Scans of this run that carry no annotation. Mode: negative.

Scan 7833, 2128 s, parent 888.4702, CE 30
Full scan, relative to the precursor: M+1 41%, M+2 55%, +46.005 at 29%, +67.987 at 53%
High (> 30 %): 78.9578 / 534.2279 / 578.2169 / 796.4583
Mid (5–30 %): 196.0374 / 281.2479 / 285.9779 / 532.2094 / 579.2185 / 888.4742

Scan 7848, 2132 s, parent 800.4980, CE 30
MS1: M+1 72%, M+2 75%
High (> 30 %): 281.2486
Mid (5–30 %): 105.1168 / 186.8106 / 282.2541 / 363.2514 / 505.4155 / 523.7424 / 742.5439 / 743.4417 / 800.5028

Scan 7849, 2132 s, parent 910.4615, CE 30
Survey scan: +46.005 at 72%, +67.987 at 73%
High (> 30 %): 281.2477
Mid (5–30 %): 80.0056 / 208.8016 / 272.7598 / 282.2511 / 742.5359 / 819.2119

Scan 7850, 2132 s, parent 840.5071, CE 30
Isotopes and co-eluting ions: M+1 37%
High (> 30 %): 96.9585 / 281.2473
Mid (5–30 %): 208.0084 / 311.9680 / 415.9105 / 742.5417

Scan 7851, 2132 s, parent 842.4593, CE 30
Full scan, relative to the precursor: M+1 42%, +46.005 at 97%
High (> 30 %): 96.9584 / 281.2477
Mid (5–30 %): 124.1323 / 206.1064 / 230.2743 / 347.7721 / 435.8136 / 451.2181 / 598.6235 / 671.6548

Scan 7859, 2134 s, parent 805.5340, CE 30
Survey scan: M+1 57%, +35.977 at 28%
High (> 30 %): 281.2484
Mid (5–30 %): 61.9868 / 282.2516 / 438.9489 / 473.9839 / 733.5753 / 742.5394
Low (≤ 5 %): 197.0998 / 197.1177

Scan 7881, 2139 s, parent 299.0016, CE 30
High (> 30 %): 181.0110 / 181.8969 / 183.9121 / 209.0060 / 225.0004 / 252.9956 / 271.0067
Mid (5–30 %): 136.9088 / 187.9407 / 197.0054

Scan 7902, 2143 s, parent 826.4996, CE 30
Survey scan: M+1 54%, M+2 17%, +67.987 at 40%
High (> 30 %): 281.2481
Mid (5–30 %): 135.0296 / 232.8714 / 245.1750 / 256.7151 / 282.2525 / 386.7290 / 389.9584 / 730.5007 / 742.5391

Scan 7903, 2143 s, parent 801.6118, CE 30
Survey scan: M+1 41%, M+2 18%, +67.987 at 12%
High (> 30 %): 78.9580 / 168.0417 / 741.5883 / 742.5930
Mid (5–30 %): 102.9477 / 247.8728 / 392.8739 / 484.0604 / 683.0240

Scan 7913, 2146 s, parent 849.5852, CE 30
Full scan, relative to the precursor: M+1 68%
High (> 30 %): 241.0112 / 281.2485 / 405.2758 / 849.5840
Mid (5–30 %): 78.9575 / 146.9372 / 294.0767 / 356.9196 / 567.3312 / 745.4586

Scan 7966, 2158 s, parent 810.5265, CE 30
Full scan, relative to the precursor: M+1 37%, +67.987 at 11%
High (> 30 %): 279.2323 / 283.2638
Mid (5–30 %): 82.8667 / 224.1650 / 281.2477 / 284.2617 / 589.4096 / 742.5376

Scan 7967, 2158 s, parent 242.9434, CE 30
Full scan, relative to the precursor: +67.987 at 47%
High (> 30 %): 146.9598 / 174.9550
Mid (5–30 %): 115.9193 / 130.9820 / 158.9773 / 189.0076
Low (≤ 5 %): 118.9646 / 152.9034 / 175.9583 / 195.9560

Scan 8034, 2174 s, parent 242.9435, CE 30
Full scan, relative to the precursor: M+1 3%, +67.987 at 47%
High (> 30 %): 146.9598 / 174.9550
Mid (5–30 %): 115.9192 / 130.9821 / 158.9771 / 175.9581 / 189.0070
Low (≤ 5 %): 61.9870 / 118.9650 / 147.9633

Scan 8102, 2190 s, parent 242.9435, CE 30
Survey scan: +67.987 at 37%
High (> 30 %): 146.9598 / 174.9550
Mid (5–30 %): 115.9192 / 158.9766 / 175.9583 / 189.0070
Low (≤ 5 %): 89.0223 / 118.9647 / 130.9821 / 190.8887

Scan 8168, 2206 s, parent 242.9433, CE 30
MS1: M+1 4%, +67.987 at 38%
High (> 30 %): 146.9598 / 174.9550
Mid (5–30 %): 118.9646 / 130.9824 / 158.9771 / 189.0071
Low (≤ 5 %): 78.9577 / 115.9191 / 147.9631 / 175.9589

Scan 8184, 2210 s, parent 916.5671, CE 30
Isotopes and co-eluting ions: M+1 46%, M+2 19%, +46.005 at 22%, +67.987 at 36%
High (> 30 %): 128.9585 / 281.2473 / 283.2632 / 772.5815
Mid (5–30 %): 108.0434 / 282.8192 / 399.2201 / 487.0477 / 774.6720 / 826.2134

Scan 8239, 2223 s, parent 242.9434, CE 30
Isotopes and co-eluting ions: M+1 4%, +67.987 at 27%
High (> 30 %): 146.9598 / 174.9549
Mid (5–30 %): 115.9191 / 118.9647 / 130.9821 / 158.9766 / 189.0073
Low (≤ 5 %): 147.9632 / 152.9029 / 175.9584

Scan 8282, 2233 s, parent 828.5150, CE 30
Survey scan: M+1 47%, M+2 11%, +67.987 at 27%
High (> 30 %): 281.2482 / 283.2642
Mid (5–30 %): 282.2513 / 744.5549
Low (≤ 5 %): 78.9576 / 140.0103 / 284.2675 / 480.3092 / 526.0349 / 745.5600

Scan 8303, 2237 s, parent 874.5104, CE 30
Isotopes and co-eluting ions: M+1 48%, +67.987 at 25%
High (> 30 %): 281.2487 / 874.5098
Mid (5–30 %): 60.9359 / 68.9486 / 196.0360 / 283.2654 / 564.2608 / 758.9257

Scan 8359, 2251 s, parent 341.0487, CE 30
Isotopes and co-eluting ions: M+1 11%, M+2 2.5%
High (> 30 %): 223.0583 / 251.0535 / 267.0477 / 295.0429 / 313.0538
Mid (5–30 %): 145.9401 / 207.0629 / 224.8603 / 239.0535 / 314.0543

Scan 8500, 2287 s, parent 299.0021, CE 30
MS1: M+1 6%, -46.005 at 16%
High (> 30 %): 181.8961 / 183.9123 / 187.9416 / 209.0059 / 225.0003 / 252.9962 / 271.0065
Mid (5–30 %): 99.9239 / 115.9191 / 181.0107

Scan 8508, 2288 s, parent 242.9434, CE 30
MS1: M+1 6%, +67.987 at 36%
High (> 30 %): 146.9599 / 174.9549
Mid (5–30 %): 115.9191 / 118.9646 / 130.9819 / 158.9768 / 189.0069
Low (≤ 5 %): 78.9574 / 175.9577 / 186.8517

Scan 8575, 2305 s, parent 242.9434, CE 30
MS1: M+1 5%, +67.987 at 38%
High (> 30 %): 146.9598 / 174.9549
Mid (5–30 %): 115.9190 / 118.9647 / 130.9819 / 158.9764 / 189.0075
Low (≤ 5 %): 103.9187 / 152.9034 / 175.9580

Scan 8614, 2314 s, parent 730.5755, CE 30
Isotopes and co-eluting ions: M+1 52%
High (> 30 %): 281.2484
Mid (5–30 %): 65.0366 / 137.9058 / 282.2517 / 289.9848 / 435.6665 / 466.3261 / 730.5735

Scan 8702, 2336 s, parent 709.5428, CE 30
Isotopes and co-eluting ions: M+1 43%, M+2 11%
High (> 30 %): 290.6952 / 378.9011 / 448.0521 / 704.6371

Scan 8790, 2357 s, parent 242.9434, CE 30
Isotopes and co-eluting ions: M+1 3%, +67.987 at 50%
High (> 30 %): 146.9599 / 174.9550
Mid (5–30 %): 115.9192 / 130.9821 / 158.9771 / 189.0069
Low (≤ 5 %): 118.9647 / 146.9358 / 175.9590 / 215.1041

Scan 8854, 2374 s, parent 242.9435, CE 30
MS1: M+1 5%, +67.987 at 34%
High (> 30 %): 146.9598 / 174.9550
Mid (5–30 %): 115.9191 / 130.9818 / 158.9766 / 189.0073
Low (≤ 5 %): 78.9580 / 118.9647 / 131.9835 / 147.9632

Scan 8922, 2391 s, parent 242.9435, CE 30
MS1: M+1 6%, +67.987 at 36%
High (> 30 %): 146.9599 / 174.9551
Mid (5–30 %): 115.9191 / 118.9646 / 130.9823 / 189.0070
Low (≤ 5 %): 89.9004 / 124.8891 / 158.9764 / 175.9582

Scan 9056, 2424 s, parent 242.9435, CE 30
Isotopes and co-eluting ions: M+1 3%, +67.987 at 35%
High (> 30 %): 146.9598 / 174.9549
Mid (5–30 %): 115.9191 / 118.9648 / 130.9822 / 158.9768 / 189.0060
Low (≤ 5 %): 130.1584 / 147.9631 / 152.9044

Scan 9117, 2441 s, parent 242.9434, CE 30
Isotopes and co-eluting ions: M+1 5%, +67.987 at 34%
High (> 30 %): 146.9599 / 174.9550
Mid (5–30 %): 115.9190 / 130.9824 / 158.9771 / 189.0073
Low (≤ 5 %): 78.9478 / 110.1195 / 152.9030 / 175.9584

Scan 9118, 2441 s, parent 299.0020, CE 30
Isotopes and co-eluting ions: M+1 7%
High (> 30 %): 181.8965 / 183.9123 / 209.0061 / 225.0002 / 252.9962 / 271.0066
Mid (5–30 %): 103.9188 / 115.9187 / 181.0107 / 187.9406

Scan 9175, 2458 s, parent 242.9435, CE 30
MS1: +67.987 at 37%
High (> 30 %): 146.9599 / 174.9550
Mid (5–30 %): 115.9190 / 130.9821 / 158.9772 / 189.0068
Low (≤ 5 %): 118.9648 / 147.9635 / 175.9584 / 225.1467

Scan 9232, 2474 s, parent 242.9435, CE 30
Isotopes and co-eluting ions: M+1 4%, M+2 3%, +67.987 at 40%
High (> 30 %): 146.9599 / 174.9551
Mid (5–30 %): 115.9192 / 118.9649 / 130.9819 / 158.9771 / 189.0064
Low (≤ 5 %): 106.8573 / 225.1483 / 225.9918

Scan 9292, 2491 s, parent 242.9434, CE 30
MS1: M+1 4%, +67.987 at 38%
High (> 30 %): 146.9598 / 174.9550
Mid (5–30 %): 115.9192 / 118.9647 / 130.9822 / 158.9758 / 189.0071
Low (≤ 5 %): 54.9186 / 72.9785 / 122.8927

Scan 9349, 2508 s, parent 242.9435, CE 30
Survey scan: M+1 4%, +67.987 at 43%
High (> 30 %): 146.9597 / 174.9551
Mid (5–30 %): 115.9192 / 130.9822 / 158.9767 / 189.0067
Low (≤ 5 %): 103.9184 / 118.9649 / 122.1466 / 180.0002

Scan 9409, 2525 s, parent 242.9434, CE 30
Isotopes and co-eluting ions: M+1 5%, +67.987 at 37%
High (> 30 %): 146.9599 / 174.9550
Mid (5–30 %): 115.9193 / 118.9645 / 130.9820 / 158.9766 / 189.0070
Low (≤ 5 %): 114.9868 / 124.8907 / 147.9638

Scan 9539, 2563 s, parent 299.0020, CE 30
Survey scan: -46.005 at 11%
High (> 30 %): 181.8962 / 183.9120 / 187.9406 / 209.0057 / 225.0009 / 252.9959 / 271.0077
Mid (5–30 %): 99.9241 / 181.0108 / 231.9304

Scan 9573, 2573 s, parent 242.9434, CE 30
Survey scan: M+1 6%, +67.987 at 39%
High (> 30 %): 146.9598 / 174.9550
Mid (5–30 %): 115.9193 / 118.9647 / 130.9818 / 158.9774 / 189.0070
Low (≤ 5 %): 137.8301 / 152.9025 / 208.2056

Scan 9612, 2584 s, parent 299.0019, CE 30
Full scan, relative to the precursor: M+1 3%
High (> 30 %): 181.0105 / 181.8962 / 183.9123 / 209.0065 / 225.0008 / 252.9970 / 271.0062
Mid (5–30 %): 115.9190 / 187.9404 / 231.9318

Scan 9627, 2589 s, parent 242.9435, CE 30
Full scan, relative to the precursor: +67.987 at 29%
High (> 30 %): 146.9598 / 174.9549
Mid (5–30 %): 115.9190 / 189.0072
Low (≤ 5 %): 118.9645 / 130.9823 / 158.9764 / 163.0044 / 164.8320 / 225.1483

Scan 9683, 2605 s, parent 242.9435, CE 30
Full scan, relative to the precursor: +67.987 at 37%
High (> 30 %): 146.9598 / 174.9550
Mid (5–30 %): 115.9189 / 118.9645 / 130.9819 / 189.0076
Low (≤ 5 %): 149.9178 / 158.9767 / 180.1145 / 196.9678

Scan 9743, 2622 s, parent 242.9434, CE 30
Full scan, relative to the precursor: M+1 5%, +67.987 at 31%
High (> 30 %): 146.9599 / 174.9550
Mid (5–30 %): 115.9190 / 118.9648 / 130.9825 / 158.9754 / 189.0067
Low (≤ 5 %): 160.9026 / 179.8657 / 184.9612

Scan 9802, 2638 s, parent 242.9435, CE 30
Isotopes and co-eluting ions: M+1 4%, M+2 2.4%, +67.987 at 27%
High (> 30 %): 146.9598 / 174.9549
Mid (5–30 %): 115.9189 / 118.9648 / 189.0066
Low (≤ 5 %): 83.0125 / 103.9185 / 130.9825 / 181.1596 / 225.1487

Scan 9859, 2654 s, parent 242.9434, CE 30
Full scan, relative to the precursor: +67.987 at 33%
High (> 30 %): 146.9598 / 174.9549
Mid (5–30 %): 115.9191 / 130.9820 / 158.9772 / 189.0075
Low (≤ 5 %): 118.9649 / 124.8895 / 216.8390 / 225.1480

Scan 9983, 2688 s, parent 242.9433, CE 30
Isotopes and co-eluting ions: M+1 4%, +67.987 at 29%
High (> 30 %): 146.9599 / 174.9550
Mid (5–30 %): 115.9193 / 118.9647 / 130.9824 / 158.9763 / 189.0071
Low (≤ 5 %): 61.9867 / 105.9930 / 147.9637

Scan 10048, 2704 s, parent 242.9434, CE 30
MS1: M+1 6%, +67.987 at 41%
High (> 30 %): 146.9598 / 174.9549
Mid (5–30 %): 115.9194 / 118.9650 / 130.9824 / 158.9768 / 189.0075
Low (≤ 5 %): 138.9046

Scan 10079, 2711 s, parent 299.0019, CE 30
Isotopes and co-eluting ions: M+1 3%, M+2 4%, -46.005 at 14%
High (> 30 %): 181.8974 / 183.9120 / 209.0056 / 225.0001 / 252.9962 / 271.0063
Mid (5–30 %): 99.9240 / 181.0110 / 187.9409 / 197.0062

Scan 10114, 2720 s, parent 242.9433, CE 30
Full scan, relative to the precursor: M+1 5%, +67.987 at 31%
High (> 30 %): 146.9597 / 174.9549
Mid (5–30 %): 115.9193 / 118.9648 / 189.0072
Low (≤ 5 %): 104.9391 / 113.8689 / 130.9821 / 158.9769 / 225.1495

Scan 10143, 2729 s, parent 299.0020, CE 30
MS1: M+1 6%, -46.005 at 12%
High (> 30 %): 181.8962 / 183.9121 / 209.0058 / 225.0009 / 252.9965 / 271.0061
Mid (5–30 %): 115.9195 / 181.0106 / 187.9410 / 197.0058

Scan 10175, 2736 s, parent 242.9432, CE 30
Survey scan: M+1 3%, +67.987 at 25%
High (> 30 %): 146.9599 / 174.9550
Mid (5–30 %): 115.9190 / 118.9646 / 130.9826 / 152.9033 / 189.0069
Low (≤ 5 %): 65.0104 / 99.9773 / 158.9766

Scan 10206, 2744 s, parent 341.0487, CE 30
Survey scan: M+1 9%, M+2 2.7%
High (> 30 %): 223.0576 / 251.0539 / 267.0478 / 295.0429 / 313.0536
Mid (5–30 %): 145.9403 / 207.0631 / 224.8602 / 225.0008 / 239.0530

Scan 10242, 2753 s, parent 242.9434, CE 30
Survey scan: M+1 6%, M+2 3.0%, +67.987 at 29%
High (> 30 %): 146.9598 / 174.9549
Mid (5–30 %): 115.9192 / 118.9649 / 130.9821 / 158.9769 / 189.0075
Low (≤ 5 %): 122.8927 / 152.9039 / 182.1607

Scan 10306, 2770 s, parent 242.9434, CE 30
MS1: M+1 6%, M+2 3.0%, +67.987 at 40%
High (> 30 %): 146.9598 / 174.9550
Mid (5–30 %): 115.9194 / 118.9648 / 130.9821 / 189.0070
Low (≤ 5 %): 67.9343 / 72.8965 / 152.9578 / 215.0257

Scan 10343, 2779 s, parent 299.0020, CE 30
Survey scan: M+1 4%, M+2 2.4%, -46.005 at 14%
High (> 30 %): 181.0111 / 181.8963 / 183.9124 / 187.9408 / 209.0055 / 225.0007 / 252.9962 / 271.0064
Mid (5–30 %): 115.9194 / 197.0063

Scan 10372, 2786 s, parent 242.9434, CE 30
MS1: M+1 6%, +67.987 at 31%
High (> 30 %): 146.9598 / 174.9550
Mid (5–30 %): 115.9190 / 118.9648 / 122.8924 / 130.9816 / 189.0068
Low (≤ 5 %): 110.9922 / 124.8895 / 152.9565

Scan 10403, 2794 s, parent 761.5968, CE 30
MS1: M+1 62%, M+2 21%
High (> 30 %): 213.0967 / 221.0063 / 514.8312 / 576.5035 / 739.7698

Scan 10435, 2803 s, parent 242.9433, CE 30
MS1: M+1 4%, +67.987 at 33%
High (> 30 %): 146.9597 / 174.9550
Mid (5–30 %): 115.9190 / 158.9760 / 189.0069 / 225.1492
Low (≤ 5 %): 98.9846 / 118.9649 / 130.9825 / 181.1598

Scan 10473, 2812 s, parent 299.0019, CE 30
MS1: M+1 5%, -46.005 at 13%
High (> 30 %): 115.9191 / 181.0111 / 181.8963 / 183.9123 / 187.9410 / 209.0062 / 225.0010 / 231.9306 / 252.9963 / 271.0064

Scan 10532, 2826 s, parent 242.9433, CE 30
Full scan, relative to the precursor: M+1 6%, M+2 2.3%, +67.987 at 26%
High (> 30 %): 146.9598 / 174.9552
Mid (5–30 %): 115.9190 / 118.9640 / 122.8924 / 130.9826 / 152.9027 / 172.1096 / 189.0070 / 225.1478

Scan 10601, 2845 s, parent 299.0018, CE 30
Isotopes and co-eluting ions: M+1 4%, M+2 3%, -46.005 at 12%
High (> 30 %): 181.8962 / 183.9122 / 187.9404 / 209.0061 / 225.0001 / 252.9953 / 271.0065
Mid (5–30 %): 115.9194 / 143.9505 / 181.0108

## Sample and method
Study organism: Reticulitermes speratus
MS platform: Q Exactive
Run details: tissue: Worker midgut content; organism: Reticulitermes speratus; isolate: WMC_MT552
Accession: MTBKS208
